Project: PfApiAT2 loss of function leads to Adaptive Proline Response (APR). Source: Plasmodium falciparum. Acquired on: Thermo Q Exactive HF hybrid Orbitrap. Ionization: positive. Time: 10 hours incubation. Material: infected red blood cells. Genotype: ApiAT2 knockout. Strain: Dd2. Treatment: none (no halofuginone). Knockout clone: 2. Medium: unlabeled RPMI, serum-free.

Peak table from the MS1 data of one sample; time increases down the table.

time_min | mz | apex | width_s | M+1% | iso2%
1.81 | 605.550 | 2.4e6 | 3 | 42 | 11
1.81 | 397.382 | 1.7e6 | 3 | 35 | -
1.81 | 645.542 | 1.5e6 | 5 | 47 | -
1.81 | 161.132 | 1.5e6 | 2 | - | -
1.81 | 383.366 | 1.3e6 | 2 | 33 | -
1.81 | 619.529 | 1.1e6 | 3 | 44 | -
1.81 | 601.519 | 1.1e6 | 4 | 48 | -
1.81 | 135.117 | 1.0e6 | 2 | - | -
1.81 | 147.117 | 9.5e5 | 3 | - | -
1.81 | 395.366 | 9.2e5 | 2 | 31 | -
1.81 | 375.216 | 6.9e5 | 4 | 30 | -
1.81 | 582.342 | 6.5e5 | 4 | 44 | -
1.81 | 445.367 | 6.4e5 | 4 | 29 | -
1.81 | 200.972 | 6.1e5 | 3 | - | -
1.81 | 576.506 | 5.7e5 | 3 | - | -
1.81 | 319.153 | 5.7e5 | 4 | 22 | -
1.81 | 105.070 | 5.7e5 | 3 | - | -
1.81 | 361.273 | 5.6e5 | 4 | - | -
1.81 | 359.159 | 5.2e5 | 3 | - | -
1.81 | 189.164 | 5.2e5 | 2 | - | -
1.81 | 257.226 | 5.2e5 | 3 | 29 | -
1.81 | 233.226 | 5.0e5 | 3 | - | -
1.81 | 92.336 | 4.6e5 | 2 | - | -
1.81 | 365.319 | 4.4e5 | 4 | - | -
1.81 | 591.534 | 3.7e5 | 3 | 54 | -
1.81 | 245.226 | 3.7e5 | 3 | - | -
1.81 | 536.238 | 3.6e5 | 4 | 54 | -
1.81 | 191.106 | 3.6e5 | 5 | - | -
1.81 | 325.273 | 3.4e5 | 5 | - | -
1.81 | 517.371 | 3.4e5 | 2 | 38 | 54
1.81 | 569.315 | 3.4e5 | 2 | 54 | -
1.81 | 593.513 | 3.2e5 | 3 | 46 | -
1.81 | 285.257 | 3.0e5 | 3 | - | -
1.81 | 666.602 | 2.8e5 | 5 | - | -
1.81 | 273.257 | 2.7e5 | 2 | - | -
1.81 | 399.325 | 1.9e6 | 3 | 28 | -
1.81 | 431.278 | 1.6e6 | 5 | 30 | -
1.81 | 243.210 | 9.8e5 | 3 | 26 | -
1.81 | 175.148 | 8.6e5 | 2 | 21 | -
1.81 | 121.101 | 8.3e5 | 3 | - | -
1.81 | 642.593 | 6.8e5 | 4 | - | -
1.81 | 149.132 | 6.1e5 | 3 | - | -
1.81 | 203.179 | 6.0e5 | 3 | - | -
1.81 | 596.533 | 5.9e5 | 4 | - | -
1.81 | 476.336 | 5.7e5 | 4 | 30 | -
1.81 | 219.210 | 5.5e5 | 2 | - | -
1.81 | 381.351 | 5.4e5 | 3 | 37 | -
1.81 | 549.488 | 5.1e5 | 3 | - | -
1.81 | 616.175 | 4.4e5 | 2 | 43 | -
1.81 | 259.242 | 3.7e5 | 3 | - | -
1.81 | 472.363 | 3.3e5 | 6 | 37 | -
1.81 | 439.341 | 3.2e5 | 5 | - | -
1.81 | 247.242 | 3.2e5 | 3 | - | -
1.81 | 270.279 | 3.1e5 | 6 | - | -
1.81 | 661.155 | 3.1e5 | 2 | - | -
1.81 | 586.540 | 2.9e5 | 3 | - | -
1.81 | 589.480 | 2.7e5 | 4 | - | -
1.81 | 398.241 | 7.1e5 | 3 | - | -
1.81 | 623.561 | 5.1e5 | 3 | - | -
1.81 | 182.962 | 4.7e5 | 3 | - | -
1.81 | 163.148 | 3.8e5 | 2 | - | -
1.81 | 205.195 | 3.7e5 | 2 | - | -
1.81 | 510.285 | 2.8e5 | 2 | - | -
1.82 | 393.285 | 1.8e6 | 4 | 23 | -
1.82 | 376.258 | 1.5e6 | 3 | - | -
1.82 | 223.988 | 1.4e6 | 4 | - | -
1.82 | 81.070 | 4.7e5 | 2 | - | -
1.82 | 587.298 | 3.9e5 | 3 | - | -
1.82 | 421.317 | 3.3e6 | 4 | 24 | 7
1.82 | 462.202 | 2.6e6 | 4 | - | -
1.82 | 409.331 | 4.6e5 | 3 | - | -
1.83 | 291.101 | 8.1e5 | 5 | 22 | -
1.83 | 381.315 | 2.8e5 | 5 | - | -
1.83 | 632.451 | 1.1e6 | 3 | 46 | -
1.83 | 387.325 | 7.8e5 | 3 | 31 | -
1.83 | 255.159 | 2.7e5 | 10 | - | -
1.84 | 463.205 | 7.0e5 | 3 | - | -
1.84 | 418.222 | 3.7e5 | 3 | - | -
1.84 | 417.336 | 8.0e5 | 4 | 32 | -
1.84 | 676.658 | 4.6e5 | 3 | 51 | -
1.84 | 377.262 | 3.2e5 | 4 | - | -
1.85 | 449.148 | 2.4e6 | 3 | 18 | -
1.85 | 277.128 | 1.4e6 | 5 | 14 | -
1.85 | 674.643 | 1.0e6 | 3 | 50 | -
1.85 | 203.091 | 8.4e5 | 5 | - | -
1.85 | 563.264 | 8.0e5 | 2 | 45 | -
1.85 | 279.112 | 7.7e5 | 6 | 23 | -
1.85 | 656.633 | 7.5e5 | 3 | 46 | -
1.85 | 550.269 | 6.8e5 | 3 | - | -
1.85 | 687.300 | 5.3e5 | 3 | - | -
1.85 | 157.049 | 5.3e5 | 5 | - | -
1.85 | 327.133 | 5.0e5 | 4 | - | -
1.85 | 522.239 | 4.9e5 | 3 | 29 | -
1.85 | 654.618 | 4.7e5 | 3 | 49 | -
1.85 | 659.329 | 4.3e5 | 3 | - | -
1.85 | 671.270 | 4.0e5 | 3 | 40 | -
1.85 | 345.144 | 3.7e5 | 3 | - | -
1.85 | 484.183 | 3.6e5 | 2 | - | -
1.85 | 227.200 | 3.3e5 | 9 | - | -
1.85 | 476.216 | 2.8e5 | 3 | - | -
1.85 | 658.648 | 2.8e5 | 3 | 52 | -
1.85 | 355.128 | 2.8e5 | 3 | - | -
1.85 | 662.643 | 2.6e5 | 3 | 47 | -
1.85 | 520.207 | 2.6e5 | 3 | - | -
1.85 | 387.154 | 7.7e5 | 4 | - | -
1.85 | 672.629 | 7.3e5 | 3 | 53 | -
1.85 | 654.373 | 4.2e5 | 5 | 52 | -
1.86 | 329.149 | 1.6e6 | 3 | 20 | -
1.86 | 522.222 | 6.1e5 | 3 | 36 | -
1.86 | 419.181 | 5.4e5 | 3 | 23 | -
1.86 | 634.612 | 5.4e5 | 3 | 54 | -
1.86 | 72.069 | 5.0e5 | 2 | - | -
1.86 | 70.067 | 3.8e5 | 2 | - | -
1.86 | 597.270 | 1.8e6 | 3 | 42 | 8
1.86 | 644.597 | 1.3e6 | 3 | 46 | -
1.86 | 670.610 | 1.3e6 | 3 | 51 | -
1.86 | 655.275 | 7.6e5 | 5 | 43 | -
1.86 | 71.845 | 5.1e5 | 3 | - | -
1.86 | 369.181 | 2.6e5 | 3 | - | -
1.86 | 666.577 | 2.6e5 | 3 | - | -
1.87 | 98.984 | 1.8e6 | 3 | - | -
1.87 | 668.594 | 1.6e6 | 3 | 47 | -
1.87 | 626.587 | 9.4e5 | 3 | 47 | -
1.87 | 405.165 | 5.3e5 | 3 | - | -
1.87 | 625.264 | 4.8e5 | 5 | 52 | -
1.87 | 616.602 | 4.3e5 | 3 | 44 | -
1.87 | 155.047 | 1.2e6 | 3 | - | -
1.88 | 211.109 | 3.1e6 | 3 | 11 | -
1.88 | 602.587 | 1.7e6 | 3 | 45 | 11
1.88 | 657.254 | 3.7e5 | 5 | - | -
1.88 | 642.577 | 3.5e5 | 3 | 54 | -
1.88 | 448.186 | 2.6e5 | 5 | - | -
1.88 | 620.597 | 2.6e6 | 3 | 44 | 13
1.88 | 432.191 | 2.0e6 | 5 | 26 | -
1.88 | 454.173 | 1.0e6 | 3 | 24 | -
1.88 | 600.571 | 3.9e5 | 3 | 53 | -
1.88 | 592.566 | 3.7e5 | 3 | - | -
1.88 | 174.149 | 3.7e5 | 3 | - | -
1.89 | 178.086 | 1.1e6 | 3 | 11 | -
1.89 | 210.112 | 6.0e5 | 3 | - | -
1.89 | 618.581 | 5.7e5 | 3 | 46 | -
1.89 | 269.211 | 3.0e5 | 6 | - | -
1.89 | 574.555 | 2.7e5 | 2 | 46 | -
1.89 | 124.087 | 3.8e6 | 17 | - | -
1.89 | 641.259 | 3.8e6 | 4 | 36 | 9
1.89 | 508.207 | 1.7e6 | 4 | 30 | -
1.89 | 496.244 | 4.3e5 | 3 | 32 | -
1.89 | 301.118 | 2.7e5 | 3 | - | -
1.90 | 663.241 | 7.9e5 | 4 | 45 | -
1.90 | 510.224 | 4.1e5 | 3 | 33 | -
1.90 | 297.123 | 2.9e5 | 4 | - | -
1.90 | 700.367 | 1.2e6 | 3 | 51 | 14
1.90 | 373.139 | 5.0e5 | 3 | 20 | -
1.90 | 305.268 | 3.1e5 | 7 | - | -
1.90 | 586.516 | 2.7e5 | 2 | - | -
1.91 | 564.534 | 1.0e6 | 3 | 37 | -
1.91 | 546.524 | 7.7e5 | 3 | 48 | -
1.91 | 319.284 | 3.2e5 | 3 | - | -
1.91 | 611.249 | 1.8e6 | 7 | - | -
1.91 | 269.128 | 1.7e6 | 8 | 21 | -
1.91 | 566.550 | 1.1e6 | 3 | 39 | -
1.91 | 560.500 | 6.4e5 | 2 | 39 | -
1.91 | 493.217 | 5.5e5 | 3 | - | -
1.91 | 534.342 | 4.3e5 | 3 | 38 | -
1.91 | 476.192 | 4.3e5 | 2 | - | -
1.91 | 303.289 | 3.6e5 | 3 | - | -
1.91 | 558.485 | 3.3e5 | 2 | - | -
1.92 | 538.519 | 3.8e6 | 3 | 41 | -
1.92 | 536.503 | 1.5e6 | 3 | 38 | -
1.92 | 520.327 | 9.2e5 | 3 | 32 | -
1.92 | 568.566 | 6.0e5 | 2 | 34 | -
1.92 | 633.231 | 4.9e5 | 3 | 36 | -
1.92 | 389.170 | 4.5e5 | 3 | - | -
1.92 | 556.440 | 3.2e5 | 2 | - | -
1.92 | 347.159 | 3.0e5 | 2 | - | -
1.92 | 584.321 | 2.6e5 | 4 | - | -
1.92 | 518.493 | 1.7e6 | 3 | 35 | -
1.92 | 399.250 | 9.7e5 | 3 | - | -
1.92 | 146.060 | 7.7e5 | 3 | - | -
1.92 | 289.273 | 4.9e5 | 4 | 22 | -
1.92 | 541.538 | 3.6e5 | 3 | - | -
1.93 | 144.982 | 2.6e5 | 14 | - | -
1.93 | 366.372 | 1.3e6 | 3 | 28 | -
1.93 | 540.536 | 8.1e5 | 3 | - | -
1.93 | 473.264 | 7.9e5 | 3 | - | -
1.93 | 147.065 | 6.6e5 | 3 | - | -
1.93 | 446.252 | 5.7e5 | 3 | 28 | -
1.93 | 506.493 | 4.9e5 | 3 | 40 | -
1.93 | 524.503 | 4.4e5 | 3 | 36 | -
1.93 | 279.122 | 3.2e5 | 5 | - | -
1.93 | 277.106 | 2.7e5 | 3 | - | -
1.94 | 397.200 | 2.5e6 | 3 | 26 | -
1.94 | 295.117 | 2.3e6 | 4 | 17 | -
1.94 | 439.199 | 1.3e6 | 3 | - | -
1.94 | 492.477 | 1.0e6 | 3 | 39 | -
1.94 | 474.257 | 8.5e5 | 3 | - | -
1.94 | 103.801 | 5.2e5 | 3 | - | -
1.94 | 357.143 | 4.3e5 | 4 | - | -
1.94 | 459.249 | 3.7e5 | 2 | - | -
1.94 | 488.300 | 3.6e5 | 4 | 31 | -
1.94 | 129.055 | 3.4e5 | 4 | - | -
1.95 | 510.487 | 8.8e5 | 3 | 46 | -
1.95 | 453.167 | 3.5e6 | 3 | - | -
1.95 | 275.257 | 1.4e6 | 3 | - | -
1.95 | 292.284 | 3.2e5 | 3 | - | -
1.95 | 435.246 | 2.6e5 | 3 | - | -
1.96 | 198.185 | 3.7e6 | 6 | 15 | -
1.96 | 208.169 | 2.4e6 | 3 | 12 | -
1.96 | 340.357 | 1.8e6 | 3 | 25 | -
1.96 | 321.315 | 1.5e6 | 2 | 27 | -
1.96 | 107.086 | 1.4e6 | 4 | - | -
1.96 | 181.158 | 5.8e5 | 3 | - | -
1.96 | 136.021 | 5.5e5 | 3 | - | -
1.96 | 136.084 | 5.4e5 | 4 | - | -
1.96 | 84.584 | 5.4e5 | 2 | - | -
1.96 | 227.164 | 5.1e5 | 3 | - | -
1.96 | 99.044 | 4.5e5 | 12 | - | -
1.96 | 107.070 | 4.3e5 | 11 | - | -
1.96 | 724.526 | 4.2e5 | 2 | - | -
1.96 | 272.222 | 3.6e5 | 5 | - | -
1.96 | 170.154 | 3.5e5 | 3 | - | -
1.96 | 332.169 | 3.5e5 | 2 | - | -
1.96 | 239.127 | 3.5e5 | 11 | - | -
1.96 | 290.159 | 2.9e5 | 5 | - | -
1.96 | 250.177 | 2.8e5 | 3 | - | -
1.96 | 127.039 | 2.7e5 | 3 | - | -
1.96 | 360.323 | 1.8e6 | 2 | 29 | -
1.96 | 299.138 | 1.8e6 | 5 | 22 | -
1.96 | 191.143 | 1.4e6 | 3 | 13 | -
1.96 | 409.174 | 1.3e6 | 2 | 21 | -
1.96 | 211.169 | 1.3e6 | 3 | 22 | -
1.96 | 193.159 | 1.2e6 | 3 | 15 | -
1.96 | 173.132 | 1.1e6 | 3 | - | -
1.96 | 408.308 | 1.0e6 | 2 | 23 | -
1.96 | 612.252 | 8.0e5 | 3 | - | -
1.96 | 175.148 | 8.0e5 | 3 | - | -
1.96 | 325.118 | 7.2e5 | 5 | 20 | -
1.96 | 254.211 | 5.3e5 | 4 | 23 | -
1.96 | 256.227 | 4.8e5 | 2 | - | -
1.96 | 331.128 | 4.4e5 | 7 | - | -
1.96 | 191.179 | 3.1e5 | 3 | - | -
1.96 | 75.074 | 2.7e5 | 2 | - | -
1.97 | 209.153 | 2.0e6 | 3 | 16 | -
1.97 | 245.174 | 8.7e5 | 3 | - | -
1.97 | 163.148 | 6.4e5 | 3 | - | -
1.97 | 546.200 | 3.8e5 | 3 | - | -
1.97 | 673.658 | 3.2e5 | 2 | 56 | -
1.97 | 120.056 | 3.1e5 | 3 | - | -
1.97 | 522.223 | 3.9e5 | 5 | - | -
1.97 | 261.242 | 3.8e5 | 3 | - | -
1.97 | 356.279 | 3.1e5 | 3 | - | -
1.98 | 247.226 | 1.0e6 | 3 | 14 | -
1.98 | 431.384 | 6.4e5 | 3 | 22 | -
1.98 | 237.185 | 5.8e5 | 5 | - | -
1.98 | 217.107 | 3.5e5 | 5 | - | -
1.98 | 310.310 | 2.4e6 | 3 | 19 | -
1.98 | 312.325 | 6.0e5 | 3 | - | -
1.99 | 478.197 | 1.2e6 | 4 | 38 | -
1.99 | 367.335 | 1.0e6 | 4 | 29 | -
1.99 | 387.180 | 4.6e5 | 3 | - | -
1.99 | 614.331 | 4.4e5 | 2 | 34 | -
1.99 | 419.144 | 3.8e5 | 4 | - | -
1.99 | 271.107 | 3.8e5 | 3 | - | -
1.99 | 524.239 | 3.5e5 | 3 | - | -
1.99 | 386.349 | 3.4e5 | 3 | - | -
1.99 | 542.250 | 7.7e5 | 4 | 30 | -
1.99 | 213.112 | 2.7e5 | 6 | - | -
2.00 | 192.138 | 1.8e6 | 3 | 14 | -
2.00 | 233.211 | 4.4e5 | 2 | - | -
2.00 | 125.090 | 3.3e5 | 14 | - | -
2.01 | 284.294 | 2.5e6 | 3 | 19 | -
2.01 | 282.279 | 1.9e6 | 3 | 21 | -
2.01 | 267.112 | 7.1e5 | 8 | 23 | -
2.01 | 376.318 | 4.7e5 | 3 | - | -
2.01 | 451.173 | 4.2e5 | 2 | 37 | -
2.01 | 298.136 | 4.0e5 | 5 | - | -
2.01 | 215.127 | 2.6e5 | 6 | - | -
2.01 | 133.065 | 6.7e5 | 7 | - | -
2.01 | 331.165 | 6.3e5 | 7 | - | -
2.01 | 212.201 | 5.5e5 | 3 | - | -
2.01 | 350.326 | 4.7e5 | 4 | 36 | -
2.01 | 364.341 | 4.4e5 | 2 | - | -
2.01 | 347.315 | 3.7e5 | 2 | - | -
2.01 | 453.188 | 3.0e5 | 3 | - | -
2.01 | 390.313 | 2.7e5 | 2 | - | -
2.02 | 446.217 | 2.7e6 | 2 | 31 | -
2.02 | 333.299 | 5.4e5 | 4 | - | -
2.02 | 359.159 | 4.6e5 | 4 | 26 | -
2.02 | 399.394 | 3.2e5 | 2 | - | -
2.02 | 297.133 | 2.3e6 | 5 | - | -
2.02 | 256.117 | 2.0e6 | 3 | 13 | -
2.02 | 224.091 | 2.0e6 | 3 | 10 | -
2.02 | 280.263 | 1.4e6 | 3 | 21 | -
2.02 | 152.070 | 1.3e6 | 5 | 10 | -
2.02 | 374.302 | 7.6e5 | 3 | 26 | -
2.02 | 184.097 | 6.2e5 | 2 | - | -
2.02 | 474.247 | 5.1e5 | 2 | - | -
2.02 | 113.060 | 4.2e5 | 5 | - | -
2.02 | 343.128 | 3.9e5 | 5 | - | -
2.02 | 565.566 | 3.3e5 | 2 | - | -
2.02 | 151.096 | 3.3e5 | 8 | - | -
2.02 | 336.201 | 2.7e5 | 5 | - | -
2.02 | 228.232 | 9.8e5 | 3 | 16 | -
2.02 | 368.315 | 7.0e5 | 4 | 25 | -
2.02 | 173.153 | 4.3e5 | 3 | - | -
2.02 | 327.133 | 3.1e5 | 4 | - | -
2.02 | 118.086 | 2.9e5 | 2 | - | -
2.02 | 254.102 | 2.9e5 | 6 | - | -
2.03 | 445.185 | 2.3e6 | 3 | 27 | -
2.03 | 100.076 | 4.3e5 | 3 | - | -
2.03 | 249.206 | 2.2e6 | 2 | 15 | -
2.03 | 256.263 | 2.0e6 | 2 | 19 | -
2.03 | 319.284 | 1.3e6 | 2 | 19 | -
2.03 | 467.167 | 2.8e5 | 2 | - | -
2.04 | 703.296 | 1.8e6 | 7 | 43 | 9
2.04 | 462.212 | 1.5e6 | 2 | 24 | -
2.04 | 336.310 | 9.3e5 | 2 | 20 | -
2.04 | 600.353 | 7.8e5 | 2 | 32 | -
2.04 | 537.535 | 6.1e5 | 2 | 40 | -
2.04 | 403.149 | 5.2e5 | 3 | - | -
2.04 | 285.123 | 4.1e5 | 6 | - | -
2.04 | 207.138 | 3.9e5 | 5 | - | -
2.04 | 317.149 | 3.6e5 | 4 | - | -
2.04 | 414.320 | 3.3e5 | 2 | 36 | -
2.04 | 307.247 | 1.8e6 | 2 | 16 | -
2.04 | 169.086 | 8.7e5 | 6 | - | -
2.04 | 371.123 | 7.6e5 | 3 | 21 | -
2.04 | 165.091 | 5.7e5 | 8 | - | -
2.04 | 324.274 | 5.3e5 | 2 | - | -
2.04 | 627.244 | 4.4e5 | 6 | 41 | -
2.04 | 227.127 | 4.1e5 | 10 | - | -
2.05 | 673.285 | 1.1e6 | 6 | 47 | -
2.05 | 400.305 | 9.9e5 | 2 | 24 | -
2.05 | 366.299 | 8.9e5 | 3 | 22 | -
2.05 | 225.148 | 6.0e5 | 5 | 19 | -
2.05 | 97.065 | 5.4e5 | 8 | - | -
2.05 | 180.102 | 3.9e5 | 5 | - | -
2.05 | 166.086 | 2.1e6 | 3 | 11 | -
2.05 | 123.081 | 1.9e6 | 7 | - | -
2.05 | 267.159 | 1.0e6 | 3 | 16 | -
2.05 | 178.086 | 9.1e5 | 3 | - | -
2.05 | 394.352 | 8.6e5 | 2 | 22 | -
2.05 | 158.060 | 6.8e5 | 2 | - | -
2.05 | 233.174 | 5.8e5 | 2 | - | -
2.05 | 149.096 | 5.3e5 | 7 | - | -
2.05 | 291.252 | 5.3e5 | 4 | - | -
2.05 | 181.122 | 4.5e5 | 7 | - | -
2.05 | 324.289 | 4.4e5 | 2 | - | -
2.05 | 348.289 | 4.2e5 | 3 | - | -
2.05 | 127.075 | 3.9e5 | 9 | - | -
2.05 | 279.180 | 3.8e5 | 2 | - | -
2.05 | 185.117 | 3.8e5 | 9 | - | -
2.05 | 197.117 | 3.8e5 | 7 | - | -
2.05 | 179.106 | 3.7e5 | 8 | - | -
2.05 | 201.112 | 3.6e5 | 5 | - | -
2.05 | 223.133 | 3.5e5 | 5 | - | -
2.05 | 205.143 | 3.5e5 | 2 | - | -
2.05 | 277.237 | 3.5e5 | 2 | - | -
2.05 | 253.179 | 3.4e5 | 7 | - | -
2.05 | 237.148 | 3.2e5 | 8 | - | -
2.05 | 223.169 | 3.1e5 | 4 | - | -
2.05 | 340.247 | 3.1e5 | 2 | - | -
2.05 | 125.060 | 2.8e5 | 9 | - | -
2.05 | 171.101 | 2.7e5 | 9 | - | -
2.05 | 405.128 | 2.6e5 | 4 | - | -
2.06 | 315.133 | 3.9e6 | 4 | 19 | -
2.06 | 183.101 | 1.7e6 | 8 | 15 | -
2.06 | 200.201 | 1.3e6 | 2 | - | -
2.06 | 101.060 | 1.1e6 | 2 | - | -
2.06 | 631.275 | 1.1e6 | 2 | 35 | -
2.06 | 291.216 | 1.1e6 | 2 | - | -
2.06 | 250.177 | 1.1e6 | 2 | - | -
2.06 | 121.101 | 1.0e6 | 4 | - | -
2.06 | 380.336 | 7.9e5 | 2 | - | -
2.06 | 235.154 | 7.1e5 | 2 | - | -
2.06 | 141.091 | 7.1e5 | 7 | - | -
2.06 | 137.096 | 6.2e5 | 7 | - | -
2.06 | 139.111 | 5.8e5 | 6 | - | -
2.06 | 235.190 | 5.8e5 | 2 | - | -
2.06 | 689.280 | 4.9e5 | 4 | 45 | -
2.06 | 239.200 | 4.7e5 | 2 | - | -
2.06 | 139.075 | 4.4e5 | 7 | - | -
2.06 | 343.164 | 4.3e5 | 5 | - | -
2.06 | 298.273 | 4.1e5 | 2 | - | -
2.06 | 296.258 | 4.0e5 | 2 | - | -
2.06 | 319.299 | 3.9e5 | 2 | - | -
2.06 | 408.368 | 3.9e5 | 2 | - | -
2.06 | 233.153 | 3.7e5 | 4 | - | -
2.06 | 377.325 | 3.5e5 | 3 | - | -
2.06 | 570.244 | 3.3e5 | 4 | - | -
2.06 | 221.190 | 3.2e5 | 2 | - | -
2.06 | 659.270 | 3.1e5 | 5 | - | -
2.06 | 421.160 | 2.9e5 | 4 | - | -
2.06 | 391.186 | 2.8e5 | 2 | - | -
2.06 | 581.238 | 2.7e5 | 2 | - | -
2.06 | 266.172 | 2.6e5 | 1 | - | -
2.06 | 253.143 | 2.6e5 | 8 | - | -
2.06 | 524.202 | 2.6e5 | 3 | - | -
2.06 | 197.153 | 2.4e6 | 2 | 16 | -
2.06 | 179.143 | 2.0e6 | 2 | 13 | -
